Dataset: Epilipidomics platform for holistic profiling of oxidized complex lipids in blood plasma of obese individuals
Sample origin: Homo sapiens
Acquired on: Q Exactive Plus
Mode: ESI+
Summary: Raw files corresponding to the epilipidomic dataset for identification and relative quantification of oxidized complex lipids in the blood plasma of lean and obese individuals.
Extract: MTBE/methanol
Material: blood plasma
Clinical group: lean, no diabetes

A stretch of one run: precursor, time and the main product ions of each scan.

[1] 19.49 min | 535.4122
101.9638, 313 / 115.9175, 347 / 161.9028, 384 / 162.8766, 321 / 167.0674, 999

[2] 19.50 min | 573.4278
57.0707, 999 / 85.1018, 778 / 95.0863, 786 / 101.9337, 540 / 331.8551, 461 / 378.3036, 462 / 526.5887, 510

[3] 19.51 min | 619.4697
113.8502, 918 / 178.0244, 852 / 187.8385, 999 / 219.7583, 917 / 223.8091, 939 / 250.8416, 959 / 355.1610, 868 / 399.7961, 904

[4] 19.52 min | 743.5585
60.0817, 52 / 86.0970, 276 / 87.1003, 31 / 125.0000, 173 / 184.0733, 999 / 185.0769, 130

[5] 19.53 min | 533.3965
57.0708, 913 / 153.1030, 824 / 165.0538, 936 / 240.9601, 822 / 399.6690, 832 / 407.1420, 999

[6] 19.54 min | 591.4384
55.0552, 317 / 57.0707, 999 / 67.0549, 438 / 69.0707, 681 / 71.0863, 323 / 81.0705, 828 / 83.0862, 577 / 95.0860, 829 / 97.1014, 374 / 109.1015, 484 / 119.9208, 329 / 241.7957, 270 / 274.9186, 280 / 289.3141, 287

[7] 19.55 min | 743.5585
60.0817, 48 / 86.0970, 263 / 87.1003, 37 / 125.0000, 153 / 184.0733, 999 / 185.0768, 120

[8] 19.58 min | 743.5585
60.0816, 57 / 86.0970, 271 / 87.1005, 36 / 124.9999, 185 / 184.0732, 999 / 185.0767, 123

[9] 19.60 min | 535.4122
54.0344, 277 / 55.0188, 999 / 57.0706, 519 / 91.0018, 340 / 145.0121, 496 / 306.7135, 317 / 376.3226, 315 / 526.1381, 319

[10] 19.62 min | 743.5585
60.0817, 66 / 86.0971, 275 / 87.1003, 36 / 125.0000, 157 / 184.0733, 999 / 185.0768, 129

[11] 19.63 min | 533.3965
55.0187, 999 / 56.0221, 120 / 57.0708, 90 / 71.0862, 40 / 73.0293, 83 / 89.0061, 445 / 90.0094, 50 / 115.0215, 258 / 116.0249, 45 / 143.0161, 646 / 144.0196, 173 / 161.0270, 36 / 263.1641, 179

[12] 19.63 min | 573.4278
55.0551, 412 / 57.0706, 431 / 67.0550, 826 / 69.0706, 646 / 71.0862, 699 / 81.0705, 999 / 83.9743, 314 / 93.0703, 331 / 95.0860, 671 / 101.0776, 316 / 128.0220, 338 / 190.0334, 333

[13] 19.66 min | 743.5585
60.0816, 63 / 71.0736, 31 / 86.0970, 291 / 87.1005, 35 / 104.1073, 38 / 125.0001, 170 / 184.0733, 999 / 185.0770, 137

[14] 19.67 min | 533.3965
55.0187, 999 / 56.0221, 126 / 57.0708, 158 / 71.0862, 51 / 73.0292, 112 / 89.0061, 482 / 90.0097, 36 / 115.0215, 271 / 116.0248, 52 / 143.0161, 692 / 144.0195, 141 / 161.0266, 42 / 248.1403, 39 / 263.1640, 384 / 281.1749, 43

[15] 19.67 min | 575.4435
60.0566, 999 / 69.0706, 591 / 81.0707, 594 / 146.1304, 469 / 338.1162, 575 / 354.2864, 542

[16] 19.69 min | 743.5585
60.0816, 80 / 86.0971, 315 / 87.1005, 36 / 124.9998, 155 / 184.0733, 999 / 185.0769, 111 / 228.0597, 33

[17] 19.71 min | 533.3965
55.0187, 999 / 56.0221, 129 / 57.0707, 111 / 71.0863, 37 / 73.0293, 78 / 89.0061, 471 / 90.0096, 51 / 115.0215, 282 / 116.0251, 50 / 143.0161, 661 / 144.0197, 181 / 248.1410, 33 / 263.1639, 305 / 281.1754, 59

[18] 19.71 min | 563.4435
50.9079, 280 / 57.0708, 999 / 69.0707, 460 / 209.1193, 644 / 518.4678, 485 / 554.7432, 376

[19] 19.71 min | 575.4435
70.9358, 782 / 71.8956, 826 / 269.8829, 866 / 272.7181, 999 / 408.7977, 840 / 435.8575, 937

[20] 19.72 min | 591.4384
56.9028, 484 / 69.0706, 582 / 81.0707, 560 / 83.0861, 569 / 85.1016, 503 / 95.0860, 999 / 104.0186, 460

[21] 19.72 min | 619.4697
107.8612, 999 / 109.1010, 879 / 190.1914, 953 / 296.2348, 846 / 462.9691, 970 / 544.2667, 972

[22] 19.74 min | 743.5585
60.0817, 73 / 71.0739, 33 / 86.0970, 291 / 124.9997, 154 / 184.0732, 999 / 185.0763, 149 / 228.1435, 40

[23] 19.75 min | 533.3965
55.0187, 999 / 56.0221, 134 / 57.0708, 180 / 73.0291, 119 / 89.0062, 463 / 115.0215, 351 / 126.0158, 62 / 143.0161, 673 / 143.1775, 72 / 144.0192, 139 / 161.0266, 82 / 248.1408, 109 / 263.1639, 841 / 281.1734, 72 / 354.7888, 69 / 431.9287, 74 / 473.3847, 72

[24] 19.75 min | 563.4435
57.0708, 999 / 67.0553, 660 / 69.0706, 733 / 94.1202, 468 / 95.0859, 798 / 144.1108, 657 / 149.0963, 480 / 209.1171, 757 / 518.4608, 842

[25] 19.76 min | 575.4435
58.8899, 815 / 252.8053, 999 / 267.0976, 839 / 285.1838, 939 / 428.1478, 934

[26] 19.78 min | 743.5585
60.0817, 57 / 71.0860, 46 / 86.0971, 266 / 125.0002, 209 / 133.1201, 44 / 184.0732, 999 / 185.0763, 152 / 206.0562, 45 / 227.9149, 66 / 280.8221, 43 / 566.6091, 45 / 700.7542, 49 / 729.9624, 50

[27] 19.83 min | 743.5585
60.0127, 47 / 60.0816, 64 / 71.0736, 43 / 86.0971, 333 / 109.1007, 44 / 125.0001, 174 / 130.9524, 48 / 141.1841, 46 / 184.0733, 999 / 185.0774, 151 / 228.1309, 106 / 377.2720, 47 / 400.0452, 50 / 480.2267, 50 / 642.0588, 55

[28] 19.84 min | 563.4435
57.0709, 661 / 69.0706, 384 / 81.0708, 456 / 83.9273, 347 / 95.0862, 664 / 105.8872, 350 / 209.1171, 999

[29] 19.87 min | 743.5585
63.9295, 62 / 86.0971, 275 / 124.9998, 107 / 184.0732, 999 / 185.0770, 106

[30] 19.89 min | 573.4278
65.0110, 599 / 67.0551, 676 / 68.0559, 738 / 69.0708, 999 / 419.4118, 728 / 464.9720, 734 / 489.2553, 737

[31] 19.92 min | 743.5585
60.0817, 92 / 69.9015, 57 / 83.8835, 59 / 86.0971, 266 / 104.1082, 63 / 125.0000, 163 / 131.9833, 63 / 184.0733, 999 / 185.0775, 80 / 227.9082, 117 / 292.8402, 62 / 375.2180, 76 / 522.0875, 69 / 549.8251, 56

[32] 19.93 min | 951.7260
67.0554, 564 / 86.0969, 437 / 95.0861, 685 / 97.1019, 411 / 109.0185, 449 / 146.9817, 999 / 445.9204, 413 / 863.6381, 693

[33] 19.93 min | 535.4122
57.0707, 523 / 63.0631, 588 / 71.0865, 632 / 78.8989, 536 / 95.0861, 999 / 112.9383, 478 / 114.9939, 484 / 194.8162, 554 / 532.5369, 557

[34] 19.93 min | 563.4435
52.9335, 309 / 57.0707, 397 / 67.0552, 375 / 71.0863, 388 / 71.9040, 305 / 75.1083, 337 / 81.0704, 497 / 83.0862, 489 / 91.0579, 383 / 97.1013, 435 / 123.9615, 411 / 151.1651, 357 / 167.0550, 585 / 209.1175, 999 / 445.0958, 386

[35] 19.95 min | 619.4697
117.9257, 999 / 132.1529, 856 / 133.1027, 831 / 292.2351, 916 / 585.9662, 802 / 593.1650, 931

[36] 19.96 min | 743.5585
53.0582, 40 / 60.0816, 51 / 69.0037, 52 / 86.0970, 256 / 124.9999, 171 / 168.2115, 43 / 184.0732, 999 / 185.0770, 58 / 228.1462, 101 / 375.2136, 104 / 514.1936, 47 / 743.5557, 49

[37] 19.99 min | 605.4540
57.0707, 999 / 67.0551, 721 / 69.0707, 604 / 70.0217, 413 / 71.0864, 902 / 81.0707, 801 / 83.0864, 424 / 88.0685, 400 / 93.0541, 404 / 95.0861, 646 / 95.9330, 417 / 140.8606, 482

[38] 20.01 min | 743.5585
60.0817, 60 / 81.0710, 46 / 86.0971, 219 / 124.9998, 130 / 125.9071, 50 / 184.0733, 999 / 185.0769, 125 / 228.1459, 70 / 357.2043, 70 / 369.0282, 61 / 375.2129, 101 / 672.0021, 56

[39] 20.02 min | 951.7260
81.0705, 471 / 86.0971, 668 / 86.1089, 329 / 95.0858, 443 / 146.9816, 999 / 175.9501, 367 / 227.2009, 760 / 789.0530, 396 / 819.3434, 403 / 928.5628, 484

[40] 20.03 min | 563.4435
59.9444, 357 / 67.0550, 473 / 69.0708, 423 / 85.1020, 623 / 134.8833, 484 / 209.1167, 999 / 234.8565, 454

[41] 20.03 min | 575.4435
81.0703, 999 / 83.9846, 762 / 313.8750, 643 / 318.0391, 625 / 424.2320, 626 / 431.5175, 607 / 550.1409, 701

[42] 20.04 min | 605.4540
55.0552, 545 / 57.0708, 822 / 67.0551, 939 / 69.0707, 999 / 71.0865, 593 / 81.0707, 698 / 83.0860, 571 / 93.0700, 525 / 95.0859, 913 / 97.1017, 501 / 109.1014, 574 / 117.1520, 331 / 118.8862, 371 / 301.0376, 405 / 540.8590, 446

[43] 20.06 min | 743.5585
58.9905, 37 / 60.0818, 71 / 80.9194, 41 / 81.0705, 40 / 86.0971, 307 / 87.1002, 38 / 95.0857, 48 / 125.0001, 150 / 184.0733, 999 / 185.0772, 139 / 227.9831, 84 / 264.7076, 37 / 339.1917, 47 / 357.2039, 76 / 375.2149, 81

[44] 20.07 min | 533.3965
55.0186, 647 / 57.0708, 506 / 57.9311, 150 / 89.0548, 181 / 143.0162, 390 / 263.1631, 999 / 414.1845, 201

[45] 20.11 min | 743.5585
60.0816, 57 / 69.0707, 58 / 86.0971, 275 / 95.0862, 44 / 97.0113, 50 / 104.1068, 45 / 124.9998, 175 / 184.0733, 999 / 185.0769, 174 / 200.9228, 44 / 227.0846, 45 / 228.1470, 57 / 244.7676, 42 / 337.1629, 41 / 357.2030, 135 / 375.2140, 131 / 602.3762, 49

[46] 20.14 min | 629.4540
75.0405, 828 / 248.9388, 779 / 255.2304, 807 / 345.1649, 770 / 452.5105, 854 / 528.5099, 999

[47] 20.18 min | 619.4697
91.0776, 929 / 133.9661, 753 / 226.1206, 943 / 304.3570, 848 / 447.0386, 999

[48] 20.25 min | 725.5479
57.0657, 656 / 62.9729, 614 / 102.9366, 623 / 424.0487, 667 / 722.2849, 999

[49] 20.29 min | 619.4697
57.0707, 683 / 63.0919, 471 / 284.2664, 999 / 318.3780, 550 / 337.9985, 507 / 340.1425, 529

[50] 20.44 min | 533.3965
55.0187, 735 / 73.0293, 603 / 142.9634, 374 / 143.0158, 639 / 263.1648, 999

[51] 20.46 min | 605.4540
57.0709, 880 / 57.9679, 383 / 65.9178, 496 / 67.0551, 882 / 69.0708, 706 / 81.0709, 504 / 83.0862, 543 / 95.0860, 999 / 101.0995, 395 / 111.1170, 414 / 232.0519, 397 / 237.1092, 831 / 238.0827, 433 / 247.8246, 391 / 300.2020, 423 / 410.0103, 448 / 413.8600, 496 / 590.9790, 471
